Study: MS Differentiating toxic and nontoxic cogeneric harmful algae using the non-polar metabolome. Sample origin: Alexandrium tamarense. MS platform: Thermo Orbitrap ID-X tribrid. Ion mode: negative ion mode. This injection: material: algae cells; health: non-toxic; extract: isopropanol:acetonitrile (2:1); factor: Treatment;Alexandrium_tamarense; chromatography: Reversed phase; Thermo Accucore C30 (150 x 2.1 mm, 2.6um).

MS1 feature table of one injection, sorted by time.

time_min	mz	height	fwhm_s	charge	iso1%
0.05	336.859	3.3e5	4	-	-
0.05	326.830	1.7e5	4	-	-
0.11	225.897	1.0e5	6	-	-
0.12	205.840	1.7e5	14	-	-
0.12	349.944	9.8e4	7	-	-
0.13	215.869	2.0e5	10	-	-
0.13	217.866	1.2e5	10	-	-
0.14	219.846	1.2e5	18	-	-
0.16	207.837	1.6e5	11	-	-
0.16	195.811	9.6e4	15	-	-
0.18	255.823	1.1e5	19	-	-
0.25	197.808	1.3e5	15	-	-
0.25	257.820	1.1e5	20	-	-
0.33	170.833	1.9e5	21	-	-
0.66	200.859	1.0e5	11	-	-
0.67	173.926	1.6e5	34	-	-
0.67	212.911	1.6e5	15	-	-
0.69	339.916	3.5e5	2	-	-
0.69	163.897	2.2e5	16	-	-
0.69	297.869	1.8e5	2	-	-
0.69	299.866	1.8e5	2	-	-
0.70	257.820	5.7e5	2	-	-
0.70	255.823	5.5e5	2	-	-
0.70	157.863	4.2e5	2	-	-
0.70	209.834	2.8e5	2	-	-
0.70	154.869	2.6e5	2	-	-
0.70	259.817	1.9e5	2	-	-
0.70	156.866	1.9e5	2	-	-
0.70	172.830	1.8e5	3	-	-
0.70	219.846	1.7e5	2	-	-
0.70	221.843	1.4e5	2	-	-
0.70	167.834	1.3e5	8	-	-
0.71	226.966	6.3e5	2	-	-
0.71	158.847	3.6e5	3	-	-
0.71	170.833	2.7e5	3	-	-
0.71	168.038	2.0e5	10	-	-
0.71	595.261	1.8e5	3	-	-
0.71	168.836	1.7e5	3	-	-
0.71	204.792	1.2e5	2	-	-
0.72	330.917	4.4e5	2	-	-
0.72	402.123	1.6e5	8	-	-
0.72	351.104	1.4e5	6	-	-
0.72	158.909	1.1e5	6	-	-
0.72	196.911	1.1e5	6	-	-
0.72	949.671	1.0e5	2	-	-
0.73	320.888	4.3e5	2	1	27
0.73	273.963	2.9e5	11	-	-
0.73	585.232	2.1e5	11	-	-
0.73	408.934	1.4e5	6	-	-
0.73	209.962	1.3e5	7	-	-
0.74	444.898	5.5e5	5	1	37
0.74	340.946	4.0e5	10	1	29
0.74	454.927	3.4e5	8	1	33
0.74	500.920	3.1e5	8	-	-
0.74	232.998	2.9e5	11	-	-
0.74	398.905	2.6e5	4	1	21
0.74	275.958	2.2e5	13	-	-
0.74	274.896	1.9e5	4	-	-
0.74	512.887	1.8e5	4	-	-
0.74	596.839	1.5e5	3	-	-
0.74	550.848	1.4e5	3	-	-
0.74	264.868	1.4e5	4	-	-
0.74	514.884	1.2e5	4	-	-
0.74	350.818	1.1e5	3	-	-
0.74	492.829	1.0e5	4	-	-
0.74	522.916	1.0e5	4	-	-
0.75	490.892	4.6e5	7	1	52
0.75	472.831	4.3e5	4	1	46
0.75	257.897	3.9e5	4	-	-
0.75	436.867	3.0e5	4	1	25
0.75	484.857	2.7e5	4	1	48
0.75	356.853	2.7e5	4	1	39
0.75	434.869	2.6e5	4	1	40
0.75	165.940	2.5e5	6	-	-
0.75	266.044	2.5e5	4	-	-
0.75	326.920	2.3e5	5	1	31
0.75	403.089	2.2e5	6	-	-
0.75	449.082	2.2e5	6	-	-
0.75	380.844	2.1e5	4	-	-
0.75	504.855	2.1e5	4	-	-
0.75	586.810	2.0e5	4	-	-
0.75	266.865	2.0e5	3	-	-
0.75	426.838	1.9e5	4	-	-
0.75	150.947	1.8e5	5	-	-
0.75	558.878	1.7e5	4	1	59
0.75	288.820	1.6e5	4	-	-
0.75	238.835	1.6e5	4	-	-
0.75	336.949	1.6e5	6	-	-
0.75	224.907	1.4e5	4	-	-
0.75	476.826	1.4e5	2	-	-
0.75	152.973	1.4e5	4	-	-
0.75	597.840	1.4e5	2	-	-
0.75	587.811	1.3e5	4	-	-
0.75	494.826	1.3e5	4	1	48
0.75	191.922	1.3e5	4	-	-
0.75	324.823	1.2e5	3	-	-
0.75	484.797	1.2e5	3	-	-
0.75	584.813	1.2e5	3	1	53
0.75	588.808	1.2e5	4	-	-
0.75	475.829	1.1e5	3	-	-
0.75	460.805	1.1e5	3	-	-
0.75	290.817	1.1e5	3	-	-
0.75	451.080	1.1e5	6	-	-
0.75	431.102	1.0e5	5	-	-
0.75	464.800	1.0e5	3	-	-
0.75	598.837	9.8e4	3	-	-
0.76	232.844	6.5e5	4	-	-
0.76	330.917	6.1e5	4	1	27
0.76	370.876	5.3e5	5	1	34
0.76	480.863	5.3e5	4	1	50
0.76	248.865	4.5e5	4	1	15
0.76	212.940	3.9e5	4	-	-
0.76	312.857	3.6e5	4	-	-
0.76	470.834	3.0e5	4	1	40
0.76	388.876	2.9e5	4	1	28
0.76	310.860	2.7e5	4	-	-
0.76	217.938	2.0e5	5	-	-
0.76	316.891	1.8e5	4	-	-
0.76	296.851	1.8e5	4	-	-
0.76	314.855	1.8e5	4	-	-
0.76	378.847	1.7e5	4	-	-
0.76	502.857	1.6e5	4	-	-
0.76	276.893	1.6e5	4	-	-
0.76	152.944	1.5e5	5	-	-
0.76	448.893	1.4e5	5	-	-
0.76	341.088	1.3e5	4	-	-
0.76	348.821	1.2e5	4	-	-
0.76	305.903	1.2e5	4	-	-
0.76	424.840	1.2e5	4	-	-
0.76	167.937	1.1e5	4	-	-
0.76	302.828	1.1e5	3	-	-
0.76	382.841	1.1e5	3	-	-
0.76	226.809	1.1e5	3	-	-
0.76	346.824	1.1e5	4	-	-
0.76	438.804	1.0e5	4	-	-
0.76	292.954	1.0e5	3	-	-
0.76	314.794	1.0e5	3	-	-
0.76	405.086	9.6e4	4	-	-
0.77	222.969	4.5e5	6	1	17
0.77	380.905	4.0e5	5	1	16
0.77	322.886	3.7e5	6	1	20
0.77	358.850	3.4e5	4	1	37
0.77	206.908	3.3e5	4	-	-
0.77	243.099	3.1e5	8	-	-
0.77	214.937	2.8e5	4	-	-
0.77	269.892	2.6e5	5	-	-
0.77	289.949	2.4e5	5	1	33
0.77	233.845	2.3e5	3	-	-
0.77	318.888	2.1e5	4	-	-
0.77	208.906	2.0e5	5	-	-
0.77	271.889	1.9e5	5	-	-
0.77	290.957	1.9e5	5	-	-
0.77	284.925	1.6e5	5	-	-
0.77	201.951	1.5e5	4	-	-
0.77	184.927	1.4e5	6	-	-
0.77	224.812	1.4e5	3	-	-
0.77	387.133	1.4e5	9	-	-
0.77	462.802	1.3e5	4	-	-
0.77	156.912	1.3e5	6	-	-
0.77	516.084	1.3e5	6	-	-
0.77	311.861	1.1e5	3	-	-
0.78	157.908	6.7e5	6	-	-
0.78	182.930	5.3e5	6	-	-
0.78	217.030	3.7e5	7	-	-
0.78	413.105	2.0e5	12	-	-
0.78	298.849	1.7e5	4	-	-
0.78	163.002	1.7e5	8	-	-
0.78	151.947	1.2e5	4	-	-
0.78	494.887	1.2e5	5	-	-
0.79	226.997	3.6e5	6	-	-
0.79	212.057	1.7e5	5	-	-
0.79	241.012	1.6e5	4	-	-
0.79	474.036	1.5e5	6	-	-
0.79	208.986	1.5e5	3	-	-
0.79	276.073	1.4e5	6	-	-
0.79	182.046	1.3e5	9	-	-
0.79	228.994	1.2e5	6	-	-
0.79	940.645	1.1e5	5	-	-
0.79	351.075	5.8e5	9	-	-
0.79	258.062	4.9e5	12	-	-
0.79	321.038	3.9e5	4	-	-
0.79	193.916	2.8e5	8	-	-
0.79	207.007	2.6e5	7	-	-
0.79	327.120	2.5e5	13	-	-
0.79	268.041	2.2e5	4	-	-
0.79	167.002	2.1e5	16	-	-
0.79	310.070	2.0e5	10	-	-
0.79	323.035	1.9e5	3	-	-
0.79	209.944	1.8e5	8	-	-
0.79	502.918	1.8e5	9	-	-
0.79	250.036	1.6e5	3	-	-
0.79	166.026	1.4e5	5	-	-
0.79	225.906	1.3e5	5	-	-
0.79	419.052	1.2e5	3	-	-
0.79	533.254	1.1e5	3	-	-
0.79	281.070	1.1e5	7	-	-
0.80	266.044	6.4e5	5	-	-
0.80	269.044	5.9e5	4	-	-
0.80	467.159	5.1e5	3	-	-
0.80	237.044	3.8e5	7	-	-
0.80	433.118	3.6e5	4	-	-
0.80	482.133	2.5e5	3	-	-
0.80	271.041	2.0e5	4	-	-
0.80	293.080	1.7e5	7	-	-
0.80	265.039	1.7e5	12	-	-
0.80	181.017	1.7e5	12	-	-
0.80	354.096	1.6e5	6	-	-
0.80	281.061	1.6e5	4	-	-
0.80	263.070	1.5e5	7	-	-
0.80	308.054	1.5e5	6	-	-
0.80	298.943	1.4e5	3	-	-
0.80	238.036	1.4e5	3	-	-
0.80	165.023	1.3e5	8	-	-
0.80	410.071	1.3e5	4	-	-
0.80	164.986	1.3e5	7	-	-
0.80	169.014	1.2e5	3	-	-
0.81	341.124	6.0e5	4	-	-
0.81	220.098	4.9e5	4	-	-
0.81	279.064	4.5e5	6	-	-
0.81	391.153	3.9e5	8	-	-
0.81	294.039	3.9e5	7	-	-
0.81	393.122	3.8e5	4	-	-
0.81	241.916	3.8e5	5	-	-
0.81	343.139	3.2e5	9	-	-
0.81	407.112	3.0e5	7	-	-
0.81	375.121	2.8e5	6	-	-
0.81	381.113	2.5e5	7	-	-
0.81	489.191	2.3e5	8	-	-
0.81	313.129	2.3e5	8	-	-
0.81	408.143	2.3e5	6	-	-
0.81	257.945	2.2e5	4	-	-
0.81	939.642	2.2e5	4	-	-
0.81	374.221	2.1e5	7	-	-
0.81	280.047	2.1e5	6	-	-
0.81	401.137	2.1e5	9	-	-
0.81	435.099	2.0e5	3	-	-
0.81	399.122	2.0e5	4	-	-
0.81	501.921	1.9e5	8	-	-
0.81	305.945	1.8e5	7	-	-
0.81	333.111	1.7e5	8	-	-
0.81	413.137	1.6e5	8	-	-
0.81	527.164	1.5e5	4	-	-
0.81	949.671	1.4e5	9	-	-
0.81	373.124	1.4e5	8	-	-
0.81	310.093	1.4e5	2	-	-
0.81	459.143	1.3e5	3	-	-
0.81	293.070	1.2e5	11	-	-
0.81	455.148	1.2e5	4	-	-
0.81	485.159	1.2e5	4	-	-
0.81	323.090	1.2e5	5	-	-
0.81	196.025	1.2e5	6	-	-
0.81	337.106	1.1e5	8	-	-
0.81	434.195	1.1e5	4	-	-
0.81	275.069	1.1e5	3	-	-
0.81	320.045	9.9e4	3	-	-
0.81	209.004	9.8e4	4	-	-
0.82	361.142	4.9e5	5	-	-
0.82	747.315	4.8e5	6	-	-
0.82	483.180	4.6e5	7	-	-
0.82	415.138	4.5e5	4	-	-
0.82	173.030	4.3e5	14	-	-
0.82	371.126	4.0e5	7	-	-
0.82	373.142	3.5e5	8	-	-
0.82	757.344	3.2e5	9	-	-
0.82	501.191	3.1e5	7	-	-
0.82	525.167	2.8e5	7	-	-
0.82	253.109	2.7e5	7	-	-
0.82	387.121	2.5e5	8	-	-
0.82	406.127	2.5e5	8	-	-
0.82	307.096	2.5e5	6	-	-
0.82	433.164	2.5e5	8	-	-
0.82	749.331	2.3e5	4	-	-
0.82	399.158	2.1e5	6	-	-
0.82	443.148	2.1e5	8	-	-
0.82	409.127	2.1e5	8	-	-
0.82	435.143	2.1e5	7	-	-
0.82	393.168	2.0e5	7	-	-
0.82	345.111	2.0e5	4	-	-
0.82	381.155	2.0e5	10	-	-
0.82	441.132	2.0e5	3	-	-
0.82	329.012	2.0e5	4	-	-
0.82	759.360	2.0e5	8	-	-
0.82	161.944	2.0e5	11	-	-
0.82	466.186	1.8e5	6	-	-
0.82	515.170	1.7e5	4	-	-
0.82	361.106	1.7e5	4	-	-
0.82	363.139	1.7e5	4	-	-
0.82	417.169	1.7e5	4	-	-
0.82	447.179	1.6e5	10	-	-
0.82	377.173	1.5e5	4	-	-
0.82	457.133	1.5e5	8	-	-
0.82	437.096	1.5e5	3	-	-
0.82	385.142	1.5e5	10	-	-
0.82	335.127	1.5e5	6	-	-
0.82	331.009	1.5e5	4	-	-
0.82	503.170	1.4e5	8	-	-
0.82	192.067	1.4e5	8	-	-
0.82	471.243	1.4e5	4	-	-
0.82	505.186	1.4e5	2	-	-
0.82	775.355	1.3e5	8	-	-
0.82	187.083	1.3e5	9	-	-
0.82	261.138	1.3e5	4	-	-
0.82	419.171	1.2e5	8	-	-
0.82	291.064	1.1e5	4	-	-
0.82	471.143	1.1e5	3	-	-
0.82	313.062	1.1e5	4	-	-
0.82	423.166	1.1e5	12	-	-
0.82	227.093	1.0e5	4	-	-
0.82	367.116	9.9e4	7	-	-
0.82	162.841	9.8e4	9	-	-
0.83	309.135	4.5e5	10	-	-
0.83	423.143	4.3e5	8	-	-
0.83	731.320	4.1e5	6	1	51
0.83	421.127	3.9e5	7	-	-
0.83	311.150	3.9e5	9	-	-
0.83	485.196	3.3e5	8	-	-
0.83	763.310	3.1e5	7	-	-
0.83	517.186	2.8e5	6	-	-
0.83	407.148	2.7e5	7	-	-
0.83	363.145	2.2e5	10	-	-
0.83	403.117	2.1e5	6	-	-
0.83	425.159	2.0e5	6	-	-
0.83	365.137	2.0e5	6	-	-
0.83	447.143	2.0e5	8	-	-
0.83	499.175	1.9e5	6	-	-
0.83	391.116	1.9e5	8	-	-
0.83	347.126	1.8e5	7	-	-
0.83	361.165	1.8e5	10	-	-
0.83	389.155	1.8e5	4	-	-
0.83	347.150	1.8e5	10	-	-
0.83	425.174	1.7e5	8	-	-
0.83	267.124	1.7e5	14	-	-
0.83	365.160	1.7e5	12	-	-
0.83	485.177	1.6e5	3	-	-
0.83	604.334	1.5e5	7	-	-
0.83	407.184	1.5e5	10	-	-
0.83	432.142	1.5e5	5	-	-
0.83	365.101	1.5e5	8	-	-
0.83	349.142	1.3e5	5	-	-
0.83	393.150	1.2e5	4	-	-
0.83	225.062	1.0e5	11	-	-
0.84	507.157	5.7e5	7	-	-
0.84	403.153	4.2e5	8	-	-
0.84	509.154	3.4e5	7	-	-
0.84	351.145	3.1e5	9	-	-
0.84	393.132	2.6e5	7	-	-
0.84	406.136	2.3e5	7	-	-
0.84	284.134	2.1e5	9	-	-
0.84	338.124	2.1e5	4	-	-
0.84	773.339	2.0e5	8	-	-
0.84	349.106	2.0e5	9	-	-
0.84	307.119	1.9e5	9	-	-
0.84	291.124	1.8e5	12	-	-
0.84	475.175	1.8e5	7	-	-
0.84	187.098	1.7e5	10	-	-
0.84	475.211	1.7e5	3	-	-
0.84	481.139	1.7e5	6	-	-
0.84	409.164	1.7e5	7	-	-
0.84	503.206	1.7e5	12	-	-
0.84	380.120	1.6e5	7	-	-
0.84	709.323	1.6e5	9	-	-
0.84	375.139	1.5e5	7	-	-
0.84	509.172	1.4e5	5	-	-
0.84	763.347	1.4e5	4	-	-
0.84	405.150	1.4e5	6	-	-
0.84	425.138	1.2e5	4	-	-
0.84	505.222	1.2e5	3	-	-
0.84	321.111	1.1e5	5	-	-
0.84	493.209	1.1e5	9	-	-
0.84	435.179	1.1e5	10	-	-
0.85	370.151	4.6e5	6	-	-
0.85	352.140	3.3e5	7	-	-
0.85	471.180	3.3e5	9	-	-
0.85	337.166	2.8e5	11	-	-
0.85	595.260	2.4e5	9	-	-
0.85	279.124	2.1e5	10	-	-
0.85	783.292	1.9e5	7	-	-
0.85	343.116	1.9e5	3	-	-
0.85	727.334	1.8e5	8	-	-
0.85	333.134	1.8e5	8	-	-
0.85	433.127	1.7e5	6	-	-
0.85	537.149	1.7e5	6	-	-
0.85	431.185	1.6e5	8	-	-
0.85	353.137	1.6e5	7	-	-
0.85	457.164	1.6e5	11	-	-
0.85	459.111	1.6e5	14	-	-
0.85	469.201	1.5e5	8	-	-
0.85	437.114	1.5e5	6	-	-
0.85	699.424	1.5e5	3	-	-
0.85	325.085	1.5e5	2	-	-
0.85	515.206	1.4e5	8	-	-
0.85	765.326	1.4e5	7	-	-
0.85	487.211	1.4e5	10	-	-
0.85	477.146	1.4e5	7	-	-
0.85	369.111	1.4e5	8	-	-
0.85	339.077	1.3e5	4	-	-
0.85	461.159	1.3e5	11	-	-
0.85	437.182	1.2e5	4	-	-
0.85	423.124	1.2e5	5	-	-
0.85	473.177	1.2e5	8	-	-
